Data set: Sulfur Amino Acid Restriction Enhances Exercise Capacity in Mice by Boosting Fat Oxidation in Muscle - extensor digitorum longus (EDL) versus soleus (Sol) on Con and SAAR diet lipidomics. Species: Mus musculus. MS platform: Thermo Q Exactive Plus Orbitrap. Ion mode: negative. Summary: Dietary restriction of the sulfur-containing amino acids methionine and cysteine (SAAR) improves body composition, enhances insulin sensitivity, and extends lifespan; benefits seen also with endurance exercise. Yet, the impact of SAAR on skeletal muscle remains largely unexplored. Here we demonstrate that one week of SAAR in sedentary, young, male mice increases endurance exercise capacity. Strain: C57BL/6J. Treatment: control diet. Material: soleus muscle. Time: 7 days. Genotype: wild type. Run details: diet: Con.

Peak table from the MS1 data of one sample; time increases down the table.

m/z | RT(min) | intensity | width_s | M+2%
955.629 | 9.53 | 9.7e5 | 8 | 24
393.205 | 9.53 | 9.0e5 | 10 | -
703.396 | 9.53 | 8.5e5 | 10 | -
437.236 | 9.53 | 8.0e5 | 11 | -
929.563 | 9.53 | 6.7e5 | 10 | -
285.243 | 9.53 | 6.1e5 | 11 | -
484.124 | 9.53 | 6.1e5 | 8 | -
464.036 | 9.53 | 6.0e5 | 10 | -
850.458 | 9.53 | 6.0e5 | 8 | -
439.196 | 9.53 | 5.6e5 | 8 | -
823.440 | 9.53 | 4.8e5 | 8 | -
369.301 | 9.53 | 4.7e5 | 24 | -
847.485 | 9.53 | 4.5e5 | 11 | -
515.387 | 9.53 | 4.4e5 | 11 | -
520.054 | 9.53 | 4.3e5 | 10 | -
956.586 | 9.53 | 4.0e5 | 10 | -
486.121 | 9.53 | 3.9e5 | 6 | -
433.331 | 9.53 | 3.7e5 | 13 | -
732.446 | 9.53 | 3.7e5 | 10 | -
473.165 | 9.53 | 3.5e5 | 14 | -
349.274 | 9.53 | 3.5e5 | 7 | -
377.214 | 9.53 | 3.4e5 | 8 | -
484.088 | 9.53 | 3.2e5 | 4 | -
697.378 | 9.53 | 3.1e5 | 4 | -
535.437 | 9.53 | 2.9e5 | 11 | -
679.351 | 9.53 | 2.8e5 | 8 | -
675.390 | 9.53 | 2.8e5 | 8 | -
522.051 | 9.53 | 2.7e5 | 14 | -
474.082 | 9.53 | 2.6e5 | 11 | -
678.981 | 9.53 | 2.3e5 | 11 | -
377.085 | 9.53 | 2.3e5 | 13 | -
521.327 | 9.53 | 2.0e5 | 6 | -
748.356 | 9.53 | 1.9e5 | 6 | -
353.200 | 9.53 | 1.3e5 | 7 | -
995.574 | 9.53 | 1.3e5 | 13 | -
611.411 | 9.55 | 7.9e5 | 8 | -
988.506 | 9.55 | 7.4e5 | 6 | 58
339.254 | 9.55 | 6.7e5 | 13 | -
937.566 | 9.55 | 5.4e5 | 7 | -
641.406 | 9.55 | 4.7e5 | 7 | -
435.177 | 9.55 | 3.8e5 | 11 | -
955.539 | 9.55 | 3.7e5 | 7 | 62
399.127 | 9.55 | 3.2e5 | 10 | -
542.406 | 9.55 | 3.1e5 | 11 | -
624.499 | 9.55 | 3.1e5 | 8 | -
477.082 | 9.55 | 3.0e5 | 10 | -
637.367 | 9.55 | 3.0e5 | 7 | -
236.105 | 9.55 | 2.9e5 | 33 | -
481.243 | 9.55 | 2.8e5 | 10 | -
242.176 | 9.55 | 2.7e5 | 13 | -
630.377 | 9.55 | 2.6e5 | 15 | -
955.583 | 9.55 | 2.5e5 | 7 | -
475.081 | 9.55 | 2.5e5 | 7 | -
736.276 | 9.55 | 2.3e5 | 6 | -
438.200 | 9.55 | 2.3e5 | 7 | -
975.547 | 9.55 | 2.3e5 | 10 | -
215.093 | 9.55 | 2.2e5 | 14 | -
563.409 | 9.55 | 2.0e5 | 8 | -
471.083 | 9.55 | 2.0e5 | 8 | -
660.237 | 9.55 | 1.9e5 | 8 | -
727.515 | 9.57 | 9.2e5 | 8 | -
463.283 | 9.57 | 8.0e5 | 14 | 39
999.813 | 9.57 | 6.1e5 | 10 | -
431.329 | 9.57 | 5.1e5 | 8 | -
886.508 | 9.57 | 3.7e5 | 53 | -
341.198 | 9.57 | 3.5e5 | 13 | -
572.417 | 9.57 | 3.4e5 | 15 | -
265.217 | 9.57 | 2.7e5 | 24 | -
705.497 | 9.57 | 2.7e5 | 7 | -
284.177 | 9.57 | 2.1e5 | 8 | -
359.259 | 9.57 | 1.9e5 | 14 | -
221.889 | 9.57 | 1.8e5 | 24 | -
490.302 | 9.60 | 5.9e5 | 13 | -
463.208 | 9.60 | 5.4e5 | 13 | -
779.622 | 9.60 | 3.8e5 | 10 | -
681.401 | 9.60 | 3.6e5 | 8 | -
629.478 | 9.60 | 3.4e5 | 7 | -
311.378 | 9.60 | 2.1e5 | 7 | -
387.290 | 9.60 | 2.0e5 | 11 | -
744.396 | 9.60 | 1.9e5 | 8 | -
979.844 | 9.60 | 1.8e5 | 11 | -
488.359 | 9.60 | 1.7e5 | 11 | -
298.709 | 9.60 | 1.7e5 | 7 | -
231.087 | 9.60 | 1.4e5 | 22 | -
509.421 | 9.62 | 9.7e5 | 17 | -
239.202 | 9.62 | 8.3e5 | 17 | -
353.306 | 9.62 | 4.7e5 | 18 | -
318.216 | 9.62 | 3.7e5 | 24 | -
664.964 | 9.62 | 2.5e5 | 17 | -
294.180 | 9.62 | 2.0e5 | 29 | -
245.103 | 9.62 | 2.0e5 | 21 | -
581.479 | 9.62 | 2.0e5 | 28 | -
988.576 | 9.62 | 1.7e5 | 46 | -
447.346 | 9.62 | 1.6e5 | 10 | -
219.892 | 9.62 | 1.6e5 | 14 | -
568.398 | 9.62 | 1.4e5 | 10 | -
545.398 | 9.62 | 1.3e5 | 11 | -
539.431 | 9.64 | 5.8e5 | 18 | -
957.597 | 9.64 | 5.0e5 | 7 | -
612.449 | 9.64 | 1.9e5 | 6 | -
977.562 | 9.64 | 1.8e5 | 25 | -
457.317 | 9.64 | 1.7e5 | 10 | -
528.390 | 9.64 | 1.6e5 | 10 | -
451.343 | 9.64 | 1.5e5 | 15 | -
869.502 | 9.64 | 1.4e5 | 31 | -
340.294 | 9.64 | 1.4e5 | 10 | -
516.390 | 9.64 | 1.3e5 | 14 | -
335.259 | 9.64 | 1.3e5 | 11 | -
741.531 | 9.67 | 7.2e5 | 8 | -
596.393 | 9.67 | 6.2e5 | 10 | -
647.408 | 9.67 | 5.7e5 | 7 | -
738.291 | 9.67 | 5.1e5 | 6 | 85
971.613 | 9.67 | 5.1e5 | 7 | -
717.411 | 9.67 | 3.6e5 | 7 | -
965.597 | 9.67 | 3.3e5 | 4 | -
826.487 | 9.67 | 2.5e5 | 13 | -
347.259 | 9.67 | 1.9e5 | 53 | -
787.463 | 9.67 | 1.7e5 | 8 | -
425.231 | 9.67 | 1.4e5 | 10 | -
507.405 | 9.67 | 1.4e5 | 14 | -
398.195 | 9.69 | 1.2e6 | 10 | -
451.252 | 9.69 | 8.6e5 | 10 | -
979.614 | 9.69 | 5.7e5 | 7 | -
465.395 | 9.69 | 5.1e5 | 14 | -
510.424 | 9.69 | 4.1e5 | 17 | -
793.635 | 9.69 | 4.1e5 | 8 | -
449.192 | 9.69 | 4.1e5 | 10 | -
453.212 | 9.69 | 3.7e5 | 10 | -
665.398 | 9.69 | 3.5e5 | 7 | -
765.640 | 9.69 | 3.4e5 | 7 | -
391.230 | 9.69 | 3.3e5 | 7 | -
487.182 | 9.69 | 3.0e5 | 10 | -
355.322 | 9.69 | 2.8e5 | 14 | -
498.140 | 9.69 | 2.6e5 | 10 | -
413.142 | 9.69 | 2.5e5 | 7 | -
870.513 | 9.69 | 2.5e5 | 56 | -
769.453 | 9.69 | 2.2e5 | 11 | -
298.193 | 9.69 | 2.1e5 | 11 | -
411.194 | 9.69 | 1.8e5 | 8 | -
748.584 | 9.69 | 1.8e5 | 7 | -
495.258 | 9.69 | 1.7e5 | 7 | -
721.565 | 9.69 | 1.7e5 | 7 | -
565.448 | 9.69 | 1.6e5 | 22 | -
551.432 | 9.69 | 1.6e5 | 122 | -
831.489 | 9.69 | 1.5e5 | 11 | -
491.305 | 9.69 | 1.5e5 | 8 | -
385.275 | 9.69 | 1.4e5 | 25 | -
313.749 | 9.69 | 1.3e5 | 7 | -
752.307 | 9.71 | 1.2e6 | 8 | 68
985.629 | 9.71 | 1.0e6 | 8 | -
481.426 | 9.71 | 9.7e5 | 11 | -
542.197 | 9.71 | 7.5e5 | 10 | -
465.304 | 9.71 | 7.1e5 | 11 | -
731.426 | 9.71 | 6.8e5 | 10 | -
477.224 | 9.71 | 5.0e5 | 21 | -
511.437 | 9.71 | 4.7e5 | 13 | -
311.296 | 9.71 | 2.9e5 | 10 | -
327.290 | 9.71 | 2.9e5 | 19 | -
493.298 | 9.71 | 2.6e5 | 10 | -
689.406 | 9.71 | 2.4e5 | 8 | -
834.464 | 9.71 | 2.3e5 | 10 | -
593.479 | 9.71 | 2.2e5 | 13 | -
707.382 | 9.71 | 2.1e5 | 7 | -
500.136 | 9.71 | 2.1e5 | 8 | -
609.474 | 9.71 | 1.9e5 | 25 | -
489.097 | 9.71 | 1.9e5 | 7 | -
746.357 | 9.71 | 1.8e5 | 4 | -
514.411 | 9.71 | 1.7e5 | 10 | -
497.421 | 9.71 | 1.6e5 | 18 | -
719.513 | 9.71 | 1.5e5 | 6 | -
856.532 | 9.71 | 1.5e5 | 15 | -
487.392 | 9.71 | 1.5e5 | 7 | -
498.103 | 9.71 | 1.4e5 | 14 | -
229.144 | 9.71 | 1.3e5 | 14 | -
531.429 | 9.71 | 1.3e5 | 7 | -
611.468 | 9.73 | 1.0e6 | 7 | -
633.449 | 9.73 | 6.2e5 | 10 | -
771.468 | 9.73 | 3.8e5 | 10 | -
469.353 | 9.73 | 2.8e5 | 18 | -
544.421 | 9.73 | 2.3e5 | 15 | -
655.333 | 9.73 | 2.3e5 | 11 | -
887.512 | 9.73 | 2.1e5 | 46 | -
333.220 | 9.73 | 1.4e5 | 7 | -
563.409 | 9.76 | 8.9e5 | 8 | -
389.291 | 9.76 | 6.0e5 | 8 | -
458.085 | 9.76 | 3.6e5 | 8 | -
379.247 | 9.76 | 3.6e5 | 10 | -
460.082 | 9.76 | 3.2e5 | 7 | -
852.502 | 9.76 | 3.1e5 | 32 | -
427.306 | 9.76 | 2.8e5 | 20 | -
388.285 | 9.76 | 2.1e5 | 6 | -
595.494 | 9.76 | 1.9e5 | 31 | -
453.179 | 9.76 | 1.5e5 | 14 | -
586.432 | 9.76 | 1.5e5 | 21 | -
289.217 | 9.78 | 8.6e5 | 8 | -
685.396 | 9.78 | 3.8e5 | 24 | -
475.061 | 9.78 | 3.5e5 | 19 | -
397.332 | 9.78 | 3.1e5 | 15 | -
868.498 | 9.78 | 2.4e5 | 49 | -
213.149 | 9.78 | 2.1e5 | 13 | -
557.479 | 9.78 | 1.8e5 | 6 | -
645.411 | 9.78 | 1.7e5 | 7 | -
255.196 | 9.78 | 1.5e5 | 18 | -
623.490 | 9.78 | 1.3e5 | 49 | -
275.202 | 9.80 | 5.0e5 | 11 | -
701.390 | 9.80 | 2.7e5 | 8 | -
373.275 | 9.80 | 1.8e5 | 24 | -
623.409 | 9.80 | 1.5e5 | 8 | -
631.495 | 9.80 | 1.5e5 | 6 | -
930.567 | 9.80 | 1.4e5 | 25 | -
217.003 | 9.80 | 1.3e5 | 82 | -
227.094 | 9.83 | 4.4e5 | 8 | -
253.254 | 9.83 | 1.8e5 | 22 | -
355.285 | 9.83 | 1.8e5 | 24 | -
471.332 | 9.83 | 1.3e5 | 6 | -
466.330 | 9.83 | 1.2e5 | 7 | -
757.610 | 9.85 | 4.5e5 | 13 | -
553.227 | 9.85 | 2.3e5 | 7 | -
302.390 | 9.85 | 2.2e5 | 8 | -
687.411 | 9.85 | 1.8e5 | 25 | -
686.400 | 9.85 | 1.7e5 | 14 | -
363.291 | 9.85 | 1.6e5 | 43 | -
720.430 | 9.85 | 1.5e5 | 11 | -
345.163 | 9.85 | 1.5e5 | 8 | -
337.237 | 9.85 | 1.5e5 | 13 | -
740.617 | 9.85 | 1.3e5 | 10 | -
760.585 | 9.87 | 6.0e5 | 11 | -
415.307 | 9.87 | 6.0e5 | 10 | -
669.511 | 9.87 | 3.7e5 | 8 | -
973.629 | 9.87 | 3.3e5 | 8 | -
591.441 | 9.87 | 2.4e5 | 11 | -
656.393 | 9.87 | 1.7e5 | 8 | -
365.306 | 9.87 | 1.6e5 | 11 | -
407.353 | 9.87 | 1.5e5 | 10 | -
467.279 | 9.87 | 1.5e5 | 8 | -
490.098 | 9.87 | 1.4e5 | 15 | -
475.342 | 9.87 | 1.4e5 | 11 | -
329.161 | 9.87 | 1.3e5 | 8 | -
872.526 | 9.87 | 1.3e5 | 18 | -
350.176 | 9.90 | 6.2e5 | 10 | -
733.566 | 9.90 | 5.0e5 | 13 | -
439.379 | 9.90 | 4.1e5 | 15 | -
383.317 | 9.90 | 3.2e5 | 11 | -
643.458 | 9.90 | 2.5e5 | 6 | -
569.458 | 9.90 | 2.3e5 | 8 | -
536.067 | 9.90 | 2.2e5 | 19 | -
657.510 | 9.90 | 2.1e5 | 17 | -
491.098 | 9.90 | 2.0e5 | 18 | -
592.445 | 9.90 | 1.5e5 | 7 | -
653.401 | 9.90 | 1.4e5 | 7 | -
559.226 | 9.90 | 1.3e5 | 11 | -
312.688 | 9.90 | 1.3e5 | 19 | -
534.070 | 9.92 | 3.9e5 | 19 | -
848.566 | 9.92 | 2.1e5 | 19 | -
478.227 | 9.92 | 1.9e5 | 19 | -
845.470 | 9.92 | 1.7e5 | 8 | -
670.409 | 9.92 | 1.4e5 | 8 | -
600.449 | 9.92 | 1.3e5 | 57 | -
409.368 | 9.94 | 9.3e5 | 14 | -
719.427 | 9.94 | 2.8e5 | 14 | -
864.561 | 9.94 | 2.5e5 | 15 | -
810.492 | 9.94 | 2.5e5 | 35 | -
523.437 | 9.94 | 2.1e5 | 22 | -
480.414 | 9.94 | 1.9e5 | 33 | -
495.442 | 9.94 | 1.6e5 | 8 | -
507.311 | 9.94 | 1.5e5 | 13 | -
441.212 | 9.94 | 1.4e5 | 7 | -
369.244 | 9.94 | 1.3e5 | 7 | -
993.860 | 9.97 | 9.9e5 | 7 | 26
530.197 | 9.97 | 5.0e5 | 15 | -
386.195 | 9.97 | 3.6e5 | 19 | -
464.056 | 9.97 | 2.1e5 | 25 | -
786.638 | 9.97 | 1.6e5 | 6 | -
283.207 | 9.97 | 1.6e5 | 8 | -
437.192 | 9.97 | 1.5e5 | 15 | -
584.409 | 9.97 | 1.5e5 | 6 | -
585.413 | 9.97 | 1.3e5 | 7 | -
725.641 | 9.99 | 5.0e5 | 8 | -
793.628 | 9.99 | 4.3e5 | 7 | -
359.176 | 9.99 | 4.1e5 | 22 | 46
439.252 | 9.99 | 4.0e5 | 19 | -
819.649 | 9.99 | 2.4e5 | 8 | -
491.410 | 9.99 | 2.2e5 | 22 | -
481.298 | 9.99 | 2.0e5 | 24 | -
811.588 | 9.99 | 2.0e5 | 17 | -
840.477 | 9.99 | 1.9e5 | 6 | -
471.348 | 9.99 | 1.9e5 | 12 | -
837.625 | 9.99 | 1.8e5 | 6 | -
842.477 | 9.99 | 1.8e5 | 7 | -
522.069 | 9.99 | 1.5e5 | 18 | -
475.181 | 9.99 | 1.4e5 | 8 | -
821.658 | 9.99 | 1.4e5 | 6 | -
465.223 | 10.01 | 4.9e5 | 18 | -
302.392 | 10.01 | 2.7e5 | 10 | -
485.348 | 10.01 | 2.1e5 | 11 | -
679.633 | 10.01 | 1.7e5 | 10 | -
427.166 | 10.01 | 1.5e5 | 7 | -
865.564 | 10.01 | 1.4e5 | 14 | -
945.790 | 10.01 | 1.4e5 | 6 | -
393.337 | 10.04 | 6.8e5 | 11 | -
683.595 | 10.04 | 5.5e5 | 12 | -
659.550 | 10.04 | 4.1e5 | 11 | -
547.226 | 10.04 | 1.5e5 | 17 | -
335.178 | 10.04 | 1.3e5 | 22 | -
841.627 | 10.06 | 9.2e5 | 17 | -
335.220 | 10.06 | 4.9e5 | 14 | -
479.410 | 10.06 | 4.6e5 | 29 | -
965.759 | 10.06 | 4.5e5 | 12 | 30
686.569 | 10.06 | 4.1e5 | 11 | -
497.421 | 10.06 | 3.2e5 | 15 | -
302.053 | 10.06 | 3.2e5 | 17 | -
304.226 | 10.06 | 2.7e5 | 22 | -
789.636 | 10.06 | 2.6e5 | 12 | -
385.169 | 10.06 | 2.4e5 | 8 | -
577.424 | 10.06 | 2.0e5 | 10 | -
379.229 | 10.06 | 2.0e5 | 12 | -
291.989 | 10.06 | 1.7e5 | 63 | -
512.439 | 10.06 | 1.7e5 | 11 | -
381.262 | 10.06 | 1.4e5 | 7 | -
831.644 | 10.06 | 1.3e5 | 8 | -
817.540 | 10.06 | 1.3e5 | 15 | -
699.602 | 10.08 | 8.9e5 | 12 | 20
953.828 | 10.08 | 7.8e5 | 11 | 34
555.442 | 10.08 | 6.1e5 | 10 | -
806.607 | 10.08 | 3.6e5 | 15 | -
758.958 | 10.08 | 3.6e5 | 6 | -
857.593 | 10.08 | 3.2e5 | 14 | -
761.930 | 10.08 | 2.5e5 | 14 | -
912.560 | 10.08 | 2.5e5 | 24 | -
462.059 | 10.08 | 2.2e5 | 21 | -
999.870 | 10.08 | 2.1e5 | 7 | -
239.121 | 10.08 | 1.4e5 | 10 | -
430.354 | 10.08 | 1.3e5 | 8 | -
834.603 | 10.08 | 1.3e5 | 11 | -
813.597 | 10.11 | 8.6e5 | 14 | 19
397.205 | 10.11 | 6.5e5 | 14 | -
425.400 | 10.11 | 4.8e5 | 10 | -
779.588 | 10.11 | 4.7e5 | 15 | 49
404.296 | 10.11 | 3.3e5 | 14 | -
775.620 | 10.11 | 2.6e5 | 22 | -
707.427 | 10.11 | 2.4e5 | 12 | -
760.277 | 10.11 | 2.4e5 | 7 | -
997.764 | 10.11 | 2.0e5 | 15 | -
763.255 | 10.11 | 1.7e5 | 6 | -
369.205 | 10.11 | 1.7e5 | 15 | -
337.194 | 10.11 | 1.6e5 | 6 | -
736.202 | 10.11 | 1.4e5 | 6 | -
831.555 | 10.13 | 4.9e5 | 12 | -
941.829 | 10.13 | 4.7e5 | 10 | 27
860.447 | 10.13 | 4.0e5 | 12 | 74
495.442 | 10.13 | 3.7e5 | 10 | -
367.321 | 10.13 | 3.4e5 | 14 | -
537.452 | 10.13 | 2.8e5 | 19 | -
829.631 | 10.13 | 2.4e5 | 12 | -
525.452 | 10.13 | 2.3e5 | 15 | -
507.442 | 10.13 | 2.2e5 | 14 | -
375.290 | 10.13 | 2.1e5 | 43 | -
543.442 | 10.13 | 1.8e5 | 8 | -
790.639 | 10.13 | 1.4e5 | 14 | -
639.520 | 10.13 | 1.3e5 | 6 | -
610.409 | 10.15 | 1.1e6 | 11 | -
831.491 | 10.15 | 2.7e5 | 11 | -
282.244 | 10.15 | 2.2e5 | 8 | -
319.228 | 10.15 | 2.1e5 | 10 | -
858.596 | 10.15 | 1.9e5 | 14 | -
785.448 | 10.15 | 1.9e5 | 10 | -
848.444 | 10.15 | 1.7e5 | 7 | -
377.306 | 10.15 | 1.6e5 | 39 | -
411.218 | 10.15 | 1.5e5 | 7 | -
253.348 | 10.15 | 1.4e5 | 12 | -
425.218 | 10.18 | 2.4e5 | 11 | -
567.463 | 10.18 | 1.9e5 | 20 | -
405.300 | 10.18 | 1.7e5 | 14 | -
409.205 | 10.18 | 1.6e5 | 7 | -
281.249 | 10.20 | 1.2e6 | 14 | -
242.176 | 10.20 | 6.2e5 | 10 | -
499.364 | 10.20 | 4.2e5 | 10 | -
896.566 | 10.20 | 2.4e5 | 28 | -
505.426 | 10.20 | 1.5e5 | 17 | -
421.369 | 10.22 | 6.4e5 | 20 | -
291.233 | 10.22 | 3.5e5 | 20 | -
929.558 | 10.22 | 2.0e5 | 15 | -
441.395 | 10.22 | 1.3e5 | 10 | -
641.427 | 10.24 | 1.3e5 | 11 | -
854.519 | 10.27 | 6.1e5 | 38 | -
311.259 | 10.27 | 2.0e5 | 11 | -
409.296 | 10.27 | 1.4e5 | 6 | -
486.380 | 10.29 | 1.9e5 | 10 | -
436.206 | 10.29 | 1.5e5 | 134 | -
479.374 | 10.29 | 1.4e5 | 14 | -
323.221 | 10.32 | 7.1e5 | 10 | -
459.361 | 10.32 | 5.1e5 | 10 | 32
505.388 | 10.32 | 2.1e5 | 13 | -
386.328 | 10.34 | 6.4e5 | 10 | -
709.010 | 10.34 | 1.7e5 | 54 | -
293.249 | 10.34 | 1.6e5 | 36 | -
713.583 | 10.34 | 1.4e5 | 8 | -
956.586 | 10.36 | 4.2e5 | 32 | 26
757.611 | 10.36 | 3.6e5 | 13 | -
335.179 | 10.36 | 1.5e5 | 11 | -
